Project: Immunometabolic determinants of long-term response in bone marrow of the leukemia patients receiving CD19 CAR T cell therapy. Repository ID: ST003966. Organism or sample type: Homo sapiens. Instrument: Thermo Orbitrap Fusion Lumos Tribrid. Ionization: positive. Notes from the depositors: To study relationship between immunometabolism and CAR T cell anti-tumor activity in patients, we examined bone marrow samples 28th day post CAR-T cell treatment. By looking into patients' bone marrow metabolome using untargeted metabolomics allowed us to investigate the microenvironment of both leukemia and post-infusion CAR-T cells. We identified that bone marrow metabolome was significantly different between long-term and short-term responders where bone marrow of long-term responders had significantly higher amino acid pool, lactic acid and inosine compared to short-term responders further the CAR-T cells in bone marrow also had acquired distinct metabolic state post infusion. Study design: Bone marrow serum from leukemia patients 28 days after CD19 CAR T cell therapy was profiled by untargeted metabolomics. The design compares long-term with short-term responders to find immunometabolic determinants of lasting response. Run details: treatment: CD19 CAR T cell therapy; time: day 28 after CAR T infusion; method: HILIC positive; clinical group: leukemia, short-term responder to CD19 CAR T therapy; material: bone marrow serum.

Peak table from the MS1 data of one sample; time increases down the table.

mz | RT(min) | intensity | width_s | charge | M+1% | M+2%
120.081 | 5.02 | 1.0e6 | 33 | - | - | -
220.133 | 5.02 | 9.3e5 | 64 | - | - | -
156.113 | 5.02 | 7.2e5 | 63 | - | - | -
90.055 | 5.02 | 3.5e5 | 33 | - | - | -
111.092 | 5.02 | 3.5e5 | 34 | - | - | -
251.185 | 5.02 | 2.8e5 | 13 | - | - | -
213.113 | 5.02 | 2.7e5 | 54 | - | - | -
87.092 | 5.02 | 2.2e5 | 23 | - | - | -
92.037 | 5.02 | 2.1e5 | 27 | - | - | -
454.389 | 5.03 | 2.9e5 | 4 | - | - | -
112.051 | 5.04 | 5.0e5 | 14 | - | - | -
504.307 | 5.04 | 3.0e5 | 35 | - | - | -
102.128 | 5.05 | 1.3e6 | 6 | - | - | -
480.308 | 5.05 | 1.2e6 | 60 | - | - | -
178.287 | 5.05 | 9.5e5 | 3 | - | - | -
729.590 | 5.05 | 5.2e5 | 6 | 1 | 55 | -
496.374 | 5.05 | 4.9e5 | 17 | - | - | -
452.374 | 5.05 | 3.5e5 | 6 | - | - | -
219.174 | 5.05 | 2.7e5 | 14 | - | - | -
446.181 | 5.05 | 2.6e5 | 39 | - | - | -
496.419 | 5.05 | 2.4e5 | 13 | - | - | -
782.568 | 5.05 | 2.1e5 | 12 | - | - | -
196.126 | 5.05 | 1.9e5 | 51 | - | - | -
394.353 | 5.05 | 1.8e5 | 5 | - | - | -
732.609 | 5.05 | 1.7e5 | 7 | - | - | -
242.223 | 5.06 | 4.0e5 | 15 | - | - | -
230.248 | 5.06 | 2.8e5 | 19 | - | - | -
75.100 | 5.07 | 5.8e5 | 42 | - | - | -
139.123 | 5.08 | 1.1e6 | 3 | - | - | -
448.342 | 5.08 | 5.3e5 | 5 | 1 | 22 | -
478.329 | 5.08 | 5.1e5 | 22 | 1 | 30 | -
450.358 | 5.09 | 5.0e5 | 6 | 1 | 48 | -
441.332 | 5.09 | 1.6e5 | 5 | - | - | -
701.559 | 5.10 | 1.2e6 | 5 | 1 | 55 | -
97.040 | 5.10 | 1.1e6 | 16 | - | - | -
120.081 | 5.10 | 1.0e6 | 4 | - | - | -
97.076 | 5.10 | 7.7e5 | 2 | - | - | -
364.167 | 5.10 | 6.1e5 | 13 | 1 | 21 | -
510.390 | 5.10 | 2.0e5 | 35 | - | - | -
170.092 | 5.11 | 7.9e5 | 12 | - | - | -
130.159 | 5.12 | 1.2e6 | 27 | - | - | -
122.071 | 5.12 | 4.9e5 | 19 | - | - | -
274.274 | 5.12 | 4.3e5 | 33 | - | - | -
689.559 | 5.12 | 1.8e5 | 3 | - | - | -
414.358 | 5.13 | 4.5e5 | 5 | - | - | -
112.059 | 5.13 | 4.0e5 | 13 | - | - | -
299.162 | 5.13 | 3.6e5 | 19 | - | - | -
225.135 | 5.13 | 2.1e5 | 17 | - | - | -
412.342 | 5.13 | 1.9e5 | 5 | - | - | -
218.212 | 5.13 | 1.7e5 | 20 | - | - | -
226.082 | 5.14 | 9.8e5 | 13 | - | - | -
178.288 | 5.14 | 9.1e5 | 5 | - | - | -
675.543 | 5.14 | 4.0e5 | 5 | 1 | 56 | -
157.170 | 5.14 | 2.4e5 | 25 | - | - | -
277.155 | 5.14 | 1.8e5 | 18 | - | - | -
150.112 | 5.15 | 2.7e5 | 19 | - | - | -
277.191 | 5.16 | 2.3e5 | 15 | - | - | -
422.327 | 5.17 | 7.0e5 | 5 | 1 | 29 | -
122.096 | 5.17 | 6.3e5 | 18 | - | - | -
104.992 | 5.17 | 1.7e5 | 15 | - | - | -
799.668 | 5.18 | 4.9e5 | 6 | - | - | -
346.067 | 5.18 | 3.1e5 | 8 | - | - | -
482.360 | 5.19 | 1.7e6 | 41 | 1 | 30 | -
785.652 | 5.19 | 1.7e6 | 5 | 1 | 47 | -
174.103 | 5.19 | 6.0e5 | 6 | - | - | -
797.652 | 5.19 | 1.7e5 | 5 | - | - | -
783.636 | 5.20 | 3.9e5 | 4 | 1 | 49 | -
386.327 | 5.20 | 3.7e5 | 4 | - | - | -
394.295 | 5.21 | 1.5e6 | 4 | 1 | 27 | -
396.311 | 5.21 | 9.2e5 | 4 | 1 | 31 | -
192.175 | 5.21 | 3.2e5 | 23 | - | - | -
81.045 | 5.22 | 1.4e6 | 5 | - | - | -
757.621 | 5.22 | 1.1e6 | 4 | 1 | 52 | -
759.636 | 5.22 | 7.6e5 | 4 | 1 | 49 | -
384.311 | 5.22 | 2.5e5 | 6 | - | - | -
773.652 | 5.22 | 2.1e5 | 3 | - | - | -
755.605 | 5.22 | 2.0e5 | 3 | - | - | -
125.090 | 5.23 | 2.0e5 | 54 | - | - | -
114.066 | 5.24 | 1.3e6 | 5 | - | - | -
392.279 | 5.24 | 7.8e5 | 4 | 1 | 24 | -
358.295 | 5.24 | 5.2e5 | 5 | - | - | -
238.192 | 5.24 | 1.8e5 | 17 | - | - | -
120.081 | 5.25 | 1.5e6 | 16 | 1 | 12 | -
727.574 | 5.25 | 5.6e5 | 5 | 1 | 52 | -
271.093 | 5.25 | 5.6e5 | 13 | - | - | -
715.574 | 5.25 | 2.9e5 | 4 | - | - | -
99.092 | 5.25 | 2.6e5 | 18 | - | - | -
125.107 | 5.26 | 1.7e6 | 14 | - | - | -
248.170 | 5.26 | 6.4e5 | 18 | - | - | -
199.001 | 5.26 | 4.9e5 | 57 | - | - | -
717.590 | 5.26 | 4.8e5 | 3 | 1 | 50 | -
470.315 | 5.26 | 2.2e5 | 20 | - | - | -
81.045 | 5.27 | 1.2e6 | 2 | - | - | -
175.087 | 5.27 | 5.1e5 | 23 | - | - | -
725.556 | 5.27 | 4.9e5 | 5 | 1 | 44 | -
723.540 | 5.27 | 3.5e5 | 5 | - | - | -
78.175 | 5.28 | 5.7e5 | 3 | - | - | -
77.951 | 5.28 | 4.4e5 | 3 | - | - | -
78.176 | 5.28 | 2.4e5 | 3 | - | - | -
78.286 | 5.28 | 2.3e5 | 3 | - | - | -
78.062 | 5.28 | 1.9e5 | 3 | - | - | -
262.191 | 5.29 | 1.9e5 | 15 | - | - | -
88.076 | 5.30 | 7.6e5 | 16 | - | - | -
687.543 | 5.30 | 3.0e5 | 3 | - | - | -
330.246 | 5.30 | 2.6e5 | 3 | - | - | -
496.374 | 5.30 | 2.2e5 | 3 | - | - | -
457.305 | 5.30 | 2.0e5 | 16 | - | - | -
83.060 | 5.30 | 1.7e6 | 12 | - | - | -
129.102 | 5.30 | 6.1e5 | 21 | - | - | -
118.086 | 5.30 | 4.4e5 | 31 | - | - | -
302.196 | 5.30 | 3.5e5 | 11 | - | - | -
697.525 | 5.30 | 2.7e5 | 2 | - | - | -
332.149 | 5.30 | 1.8e5 | 3 | - | - | -
109.101 | 5.30 | 1.7e5 | 2 | - | - | -
661.527 | 5.31 | 4.3e5 | 3 | - | - | -
140.002 | 5.31 | 4.0e5 | 31 | - | - | -
508.376 | 5.32 | 1.7e6 | 5 | 1 | 27 | -
108.056 | 5.32 | 1.5e6 | 3 | - | - | -
366.264 | 5.32 | 8.5e5 | 5 | 1 | 28 | -
112.059 | 5.32 | 5.7e5 | 18 | - | - | -
88.051 | 5.32 | 2.2e5 | 14 | - | - | -
647.512 | 5.33 | 1.2e6 | 3 | 1 | 43 | -
312.130 | 5.33 | 6.7e5 | 7 | - | - | -
330.264 | 5.33 | 4.5e5 | 8 | - | - | -
455.296 | 5.33 | 2.8e5 | 52 | - | - | -
645.496 | 5.33 | 2.4e5 | 5 | - | - | -
506.360 | 5.34 | 1.2e6 | 3 | 1 | 25 | -
141.066 | 5.34 | 5.8e5 | 14 | - | - | -
180.088 | 5.34 | 4.1e5 | 5 | - | - | -
137.107 | 5.34 | 2.9e5 | 24 | - | - | -
444.380 | 5.34 | 2.9e5 | 15 | - | - | -
127.087 | 5.34 | 2.2e5 | 30 | - | - | -
343.295 | 5.34 | 2.0e5 | 10 | - | - | -
313.220 | 5.34 | 1.9e5 | 5 | - | - | -
537.879 | 5.34 | 1.8e5 | 12 | - | - | -
158.154 | 5.35 | 1.6e6 | 12 | - | - | -
169.061 | 5.35 | 5.9e5 | 41 | - | - | -
494.360 | 5.35 | 4.1e5 | 3 | - | - | -
115.123 | 5.35 | 2.6e5 | 10 | - | - | -
340.248 | 5.36 | 1.3e6 | 5 | 1 | 22 | -
348.135 | 5.36 | 8.0e5 | 7 | 1 | 28 | -
86.096 | 5.36 | 6.5e5 | 14 | - | - | -
196.144 | 5.36 | 4.6e5 | 31 | - | - | -
82.053 | 5.36 | 4.3e5 | 14 | - | - | -
619.481 | 5.36 | 3.6e5 | 3 | - | - | -
187.098 | 5.36 | 3.3e5 | 5 | - | - | -
208.133 | 5.36 | 2.2e5 | 6 | - | - | -
371.327 | 5.36 | 2.1e5 | 10 | - | - | -
267.207 | 5.36 | 2.0e5 | 13 | - | - | -
148.112 | 5.36 | 1.7e5 | 7 | - | - | -
302.215 | 5.37 | 7.6e5 | 3 | - | - | -
197.128 | 5.37 | 2.0e5 | 10 | - | - | -
153.139 | 5.37 | 1.9e5 | 15 | - | - | -
130.065 | 5.38 | 3.3e5 | 7 | - | - | -
594.485 | 5.38 | 2.5e5 | 3 | - | - | -
300.217 | 5.39 | 3.8e5 | 6 | - | - | -
115.087 | 5.39 | 2.2e5 | 10 | - | - | -
98.984 | 5.40 | 1.0e6 | 7 | - | - | -
552.402 | 5.40 | 6.0e5 | 3 | - | - | -
592.469 | 5.40 | 5.1e5 | 3 | - | - | -
210.160 | 5.40 | 4.6e5 | 14 | - | - | -
170.129 | 5.40 | 4.4e5 | 9 | - | - | -
289.221 | 5.40 | 4.3e5 | 5 | - | - | -
358.259 | 5.40 | 3.7e5 | 7 | - | - | -
182.165 | 5.40 | 2.5e5 | 3 | - | - | -
165.139 | 5.40 | 2.1e5 | 14 | - | - | -
279.170 | 5.41 | 1.5e6 | 6 | - | - | -
125.000 | 5.41 | 1.0e6 | 6 | - | - | -
386.290 | 5.41 | 7.0e5 | 5 | - | - | -
112.051 | 5.41 | 5.3e5 | 6 | - | - | -
513.338 | 5.41 | 4.0e5 | 6 | - | - | -
181.029 | 5.41 | 4.0e5 | 9 | - | - | -
300.200 | 5.41 | 3.3e5 | 4 | - | - | -
152.047 | 5.41 | 2.0e5 | 5 | - | - | -
538.386 | 5.42 | 7.8e5 | 3 | 1 | 35 | -
281.105 | 5.42 | 7.0e5 | 9 | - | - | -
602.393 | 5.43 | 6.3e5 | 2 | - | - | -
566.321 | 5.43 | 5.5e5 | 3 | - | - | -
506.360 | 5.44 | 1.1e6 | 3 | - | - | -
100.051 | 5.44 | 3.7e5 | 6 | - | - | -
302.233 | 5.46 | 6.2e5 | 9 | - | - | -
124.335 | 5.48 | 8.1e5 | 3 | - | - | -
242.223 | 5.48 | 6.7e5 | 10 | - | - | -
128.082 | 5.50 | 7.4e5 | 19 | - | - | -
219.057 | 5.50 | 6.9e5 | 9 | - | - | -
534.296 | 5.50 | 6.4e5 | 6 | - | - | -
339.289 | 5.51 | 1.1e6 | 2 | - | - | -
202.180 | 5.51 | 6.7e5 | 15 | - | - | -
492.308 | 5.51 | 5.4e5 | 2 | - | - | -
118.086 | 5.51 | 5.0e5 | 10 | - | - | -
100.050 | 5.51 | 4.8e5 | 2 | - | - | -
122.096 | 5.51 | 4.2e5 | 5 | - | - | -
202.217 | 5.51 | 3.2e5 | 17 | - | - | -
414.321 | 5.51 | 2.9e5 | 2 | - | - | -
126.136 | 5.52 | 7.1e5 | 184 | - | - | -
129.102 | 5.52 | 6.5e5 | 5 | - | - | -
139.123 | 5.52 | 5.7e5 | 16 | - | - | -
97.076 | 5.52 | 5.6e5 | 4 | - | - | -
125.071 | 5.52 | 5.1e5 | 13 | - | - | -
74.060 | 5.52 | 3.5e5 | 26 | - | - | -
116.107 | 5.52 | 2.7e5 | 13 | - | - | -
115.123 | 5.52 | 2.3e5 | 8 | - | - | -
95.060 | 5.52 | 2.1e5 | 33 | - | - | -
348.135 | 5.52 | 2.1e5 | 10 | - | - | -
261.068 | 5.52 | 2.0e5 | 3 | - | - | -
312.217 | 5.53 | 1.7e6 | 6 | - | - | -
490.291 | 5.53 | 1.2e6 | 2 | - | - | -
144.081 | 5.53 | 6.0e5 | 5 | - | - | -
210.160 | 5.53 | 4.3e5 | 12 | - | - | -
94.136 | 5.53 | 4.2e5 | 6 | - | - | -
480.344 | 5.53 | 3.5e5 | 3 | - | - | -
298.115 | 5.53 | 2.9e5 | 4 | - | - | -
170.060 | 5.53 | 2.6e5 | 4 | - | - | -
115.087 | 5.53 | 2.5e5 | 5 | - | - | -
285.095 | 5.53 | 2.3e5 | 15 | - | - | -
175.087 | 5.53 | 2.2e5 | 13 | - | - | -
256.300 | 5.53 | 1.9e5 | 16 | - | - | -
262.144 | 5.53 | 1.7e5 | 8 | - | - | -
114.091 | 5.53 | 1.7e5 | 15 | - | - | -
118.123 | 5.54 | 1.2e6 | 7 | - | - | -
313.274 | 5.54 | 1.2e6 | 2 | - | - | -
146.060 | 5.54 | 9.3e5 | 4 | 1 | 13 | -
118.065 | 5.54 | 8.5e5 | 5 | 1 | 12 | -
101.107 | 5.54 | 7.7e5 | 17 | - | - | -
532.251 | 5.54 | 7.4e5 | 15 | 1 | 33 | -
412.306 | 5.54 | 5.5e5 | 2 | - | - | -
269.100 | 5.54 | 3.7e5 | 13 | - | - | -
169.061 | 5.54 | 3.5e5 | 8 | - | - | -
97.040 | 5.54 | 3.2e5 | 5 | - | - | -
166.072 | 5.54 | 2.4e5 | 3 | - | - | -
445.178 | 5.54 | 2.3e5 | 15 | - | - | -
218.092 | 5.54 | 2.3e5 | 14 | - | - | -
279.134 | 5.54 | 1.8e5 | 4 | - | - | -
122.071 | 5.54 | 1.8e5 | 3 | - | - | -
158.154 | 5.55 | 1.5e6 | 4 | 1 | 11 | -
82.053 | 5.55 | 3.9e5 | 8 | - | - | -
625.518 | 5.55 | 3.5e5 | 3 | - | - | -
294.134 | 5.55 | 3.5e5 | 16 | - | - | -
238.144 | 5.55 | 2.9e5 | 9 | - | - | -
466.292 | 5.55 | 2.7e5 | 4 | - | - | -
157.134 | 5.55 | 1.8e5 | 11 | - | - | -
341.305 | 5.56 | 8.9e5 | 2 | - | - | -
599.503 | 5.56 | 8.3e5 | 3 | 1 | 34 | -
361.274 | 5.56 | 6.6e5 | 2 | - | - | -
220.133 | 5.56 | 2.9e5 | 11 | - | - | -
190.098 | 5.56 | 2.5e5 | 5 | - | - | -
228.020 | 5.56 | 2.5e5 | 22 | - | - | -
129.066 | 5.56 | 2.0e5 | 11 | - | - | -
141.066 | 5.56 | 1.9e5 | 8 | - | - | -
339.289 | 5.57 | 1.2e6 | 2 | - | - | -
388.306 | 5.57 | 7.6e5 | 2 | - | - | -
112.059 | 5.57 | 5.1e5 | 8 | 1 | 15 | -
87.055 | 5.57 | 3.6e5 | 12 | - | - | -
266.165 | 5.57 | 2.1e5 | 9 | - | - | -
228.207 | 5.57 | 2.1e5 | 2 | - | - | -
136.062 | 5.57 | 2.1e5 | 18 | - | - | -
484.254 | 5.57 | 1.9e5 | 15 | - | - | -
165.139 | 5.57 | 1.9e5 | 13 | - | - | -
603.534 | 5.58 | 1.3e6 | 2 | 1 | 45 | -
300.217 | 5.58 | 7.2e5 | 6 | 1 | 23 | -
601.518 | 5.58 | 6.5e5 | 2 | - | - | -
386.290 | 5.58 | 6.0e5 | 2 | 1 | 26 | -
80.131 | 5.58 | 4.2e5 | 10 | - | - | -
99.055 | 5.58 | 2.2e5 | 10 | - | - | -
337.274 | 5.59 | 1.6e6 | 2 | - | - | -
500.276 | 5.59 | 1.0e6 | 3 | 1 | 32 | -
358.259 | 5.59 | 7.7e5 | 6 | 1 | 27 | -
130.065 | 5.59 | 7.6e5 | 3 | - | - | -
460.282 | 5.59 | 5.0e5 | 2 | 1 | 23 | -
440.277 | 5.59 | 3.9e5 | 3 | 1 | 24 | -
326.196 | 5.59 | 3.0e5 | 3 | - | - | -
444.380 | 5.59 | 3.0e5 | 15 | - | - | -
291.253 | 5.59 | 2.2e5 | 17 | - | - | -
466.329 | 5.59 | 1.7e5 | 2 | - | - | -
585.270 | 5.60 | 1.7e6 | 5 | 1 | 42 | -
313.274 | 5.60 | 1.3e6 | 2 | 1 | 19 | -
575.503 | 5.60 | 1.1e6 | 2 | 1 | 42 | -
436.282 | 5.60 | 6.0e5 | 2 | - | - | -
577.518 | 5.60 | 4.9e5 | 2 | 1 | 46 | -
581.239 | 5.60 | 3.3e5 | 4 | - | - | -
384.274 | 5.60 | 3.0e5 | 3 | - | - | -
330.228 | 5.60 | 3.0e5 | 4 | - | - | -
476.276 | 5.61 | 1.9e6 | 3 | 1 | 24 | -
540.366 | 5.61 | 1.3e6 | 3 | 1 | 27 | -
125.107 | 5.61 | 9.6e5 | 2 | - | - | -
156.113 | 5.61 | 7.3e5 | 10 | - | - | -
105.066 | 5.61 | 6.2e5 | 9 | - | - | -
279.093 | 5.61 | 3.3e5 | 18 | - | - | -
549.488 | 5.61 | 2.7e5 | 2 | - | - | -
317.157 | 5.61 | 1.9e5 | 4 | - | - | -
452.277 | 5.62 | 1.3e6 | 2 | 1 | 22 | -
88.051 | 5.62 | 3.5e5 | 13 | - | - | -
267.207 | 5.62 | 2.4e5 | 15 | - | - | -
357.086 | 5.62 | 1.9e5 | 3 | - | - | -
336.192 | 5.62 | 1.7e5 | 15 | - | - | -
92.037 | 5.62 | 1.7e5 | 15 | - | - | -
356.243 | 5.63 | 2.8e5 | 5 | - | - | -
165.113 | 5.63 | 2.6e5 | 16 | - | - | -
538.350 | 5.63 | 2.2e5 | 4 | - | - | -
218.048 | 5.64 | 1.4e6 | 4 | 1 | 9 | -
125.107 | 5.64 | 1.0e6 | 9 | - | - | -
252.020 | 5.64 | 7.3e5 | 23 | - | - | -
210.993 | 5.64 | 4.1e5 | 22 | - | - | -
126.066 | 5.64 | 3.0e5 | 5 | - | - | -
241.204 | 5.64 | 3.0e5 | 3 | - | - | -
121.065 | 5.64 | 2.8e5 | 5 | - | - | -
460.203 | 5.64 | 1.9e5 | 23 | 1 | 36 | -
360.274 | 5.65 | 4.4e5 | 2 | 1 | 36 | -
221.092 | 5.65 | 3.6e5 | 23 | - | - | -
144.982 | 5.65 | 3.2e5 | 17 | - | - | -
271.093 | 5.65 | 3.1e5 | 8 | - | - | -
87.092 | 5.65 | 2.3e5 | 16 | - | - | -
332.243 | 5.65 | 1.7e5 | 4 | - | - | -
459.250 | 5.66 | 4.7e5 | 2 | - | - | -
111.092 | 5.66 | 3.1e5 | 15 | - | - | -
312.217 | 5.67 | 1.7e6 | 3 | 1 | 20 | -
534.316 | 5.67 | 4.3e5 | 4 | 1 | 31 | -
358.259 | 5.67 | 3.3e5 | 2 | - | - | -
182.165 | 5.67 | 3.1e5 | 8 | - | - | -
128.071 | 5.67 | 2.4e5 | 12 | - | - | -
197.128 | 5.67 | 2.3e5 | 16 | - | - | -
478.197 | 5.67 | 2.3e5 | 11 | 1 | 26 | -
583.255 | 5.68 | 1.4e6 | 4 | 1 | 33 | -
112.050 | 5.68 | 4.0e5 | 8 | - | - | -
120.065 | 5.68 | 2.4e5 | 15 | - | - | -
337.274 | 5.69 | 5.1e5 | 3 | 1 | 27 | -
417.240 | 5.69 | 4.8e5 | 4 | - | - | -
435.250 | 5.69 | 3.9e5 | 4 | 1 | 29 | -
457.233 | 5.69 | 2.6e5 | 2 | - | - | -
170.129 | 5.70 | 7.6e5 | 12 | 1 | 10 | -
248.059 | 5.71 | 5.7e5 | 5 | - | - | -
263.110 | 5.71 | 4.1e5 | 11 | - | - | -
158.012 | 5.71 | 2.4e5 | 22 | - | - | -
236.176 | 5.71 | 2.4e5 | 7 | - | - | -
393.240 | 5.71 | 2.4e5 | 2 | 1 | 28 | -
99.092 | 5.71 | 2.0e5 | 15 | - | - | -
144.113 | 5.72 | 7.1e5 | 6 | - | - | -
264.049 | 5.72 | 3.9e5 | 4 | - | - | -
153.041 | 5.72 | 3.1e5 | 5 | - | - | -
274.201 | 5.72 | 2.8e5 | 4 | - | - | -
217.105 | 5.72 | 2.3e5 | 13 | - | - | -
230.048 | 5.72 | 2.0e5 | 4 | - | - | -
100.112 | 5.72 | 2.0e5 | 22 | - | - | -
241.128 | 5.72 | 1.9e5 | 14 | - | - | -
227.128 | 5.72 | 1.8e5 | 2 | - | - | -
139.988 | 5.72 | 1.7e5 | 15 | - | - | -
179.035 | 5.72 | 1.7e5 | 10 | - | - | -
124.087 | 5.73 | 1.6e6 | 8 | 1 | 8 | -
240.102 | 5.73 | 5.6e5 | 8 | 1 | 18 | -
570.146 | 5.73 | 2.3e5 | 4 | - | - | -
355.147 | 5.73 | 1.9e5 | 4 | - | - | -
80.131 | 5.74 | 4.3e5 | 13 | - | - | -
234.197 | 5.74 | 2.0e5 | 15 | - | - | -
158.154 | 5.75 | 1.6e6 | 5 | 1 | 10 | -
199.001 | 5.75 | 7.7e5 | 23 | - | - | -
81.045 | 5.75 | 5.3e5 | 8 | - | - | -
196.144 | 5.75 | 2.6e5 | 16 | - | - | -
494.285 | 5.75 | 2.2e5 | 3 | - | - | -
521.271 | 5.75 | 1.9e5 | 2 | - | - | -
467.348 | 5.76 | 1.4e6 | 2 | 1 | 25 | -
339.268 | 5.76 | 6.7e5 | 2 | - | - | -
330.227 | 5.76 | 6.5e5 | 2 | - | - | -
508.374 | 5.76 | 5.2e5 | 2 | - | - | -
119.126 | 5.76 | 2.5e5 | 17 | - | - | -
479.229 | 5.76 | 1.7e5 | 4 | - | - | -
151.087 | 5.77 | 1.4e6 | 3 | - | - | -
302.196 | 5.77 | 2.2e5 | 9 | - | - | -
526.265 | 5.78 | 1.3e6 | 2 | - | - | -
463.233 | 5.78 | 9.7e5 | 2 | - | - | -
271.165 | 5.78 | 4.4e5 | 3 | - | - | -
293.147 | 5.78 | 2.0e5 | 2 | - | - | -
435.251 | 5.78 | 1.7e5 | 2 | - | - | -
332.243 | 5.79 | 6.8e5 | 2 | - | - | -
585.271 | 5.79 | 4.6e5 | 4 | 1 | 31 | -
417.240 | 5.79 | 2.7e5 | 3 | - | - | -
102.976 | 5.79 | 1.9e5 | 2 | - | - | -
140.002 | 5.80 | 1.3e6 | 16 | - | - | -
299.139 | 5.80 | 6.0e5 | 4 | - | - | -
178.289 | 5.80 | 3.5e5 | 4 | - | - | -
284.186 | 5.80 | 3.4e5 | 3 | - | - | -
200.023 | 5.80 | 2.8e5 | 13 | - | - | -
207.207 | 5.80 | 2.6e5 | 2 | - | - | -
377.146 | 5.80 | 2.2e5 | 2 | - | - | -
190.050 | 5.81 | 7.3e5 | 3 | - | - | -
304.056 | 5.81 | 2.3e5 | 4 | - | - | -
272.186 | 5.81 | 4.3e5 | 3 | - | - | -
560.114 | 5.81 | 2.4e5 | 2 | - | - | -
328.212 | 5.82 | 3.5e5 | 3 | - | - | -
200.997 | 5.82 | 3.2e5 | 22 | - | - | -
140.002 | 5.83 | 1.5e6 | 4 | - | - | -
181.028 | 5.83 | 9.1e5 | 19 | 1 | 7 | -
120.081 | 5.83 | 7.5e5 | 5 | - | - | -
347.168 | 5.83 | 2.2e5 | 3 | - | - | -
537.879 | 5.84 | 2.5e5 | 19 | 1 | 24 | -
170.970 | 5.84 | 2.4e5 | 3 | - | - | -
386.238 | 5.84 | 1.8e5 | 4 | - | - | -
124.087 | 5.85 | 1.7e6 | 9 | 1 | 6 | -
129.102 | 5.85 | 1.1e6 | 4 | 1 | 7 | -
118.086 | 5.85 | 6.0e5 | 3 | - | - | -
114.066 | 5.85 | 4.7e5 | 9 | - | - | -
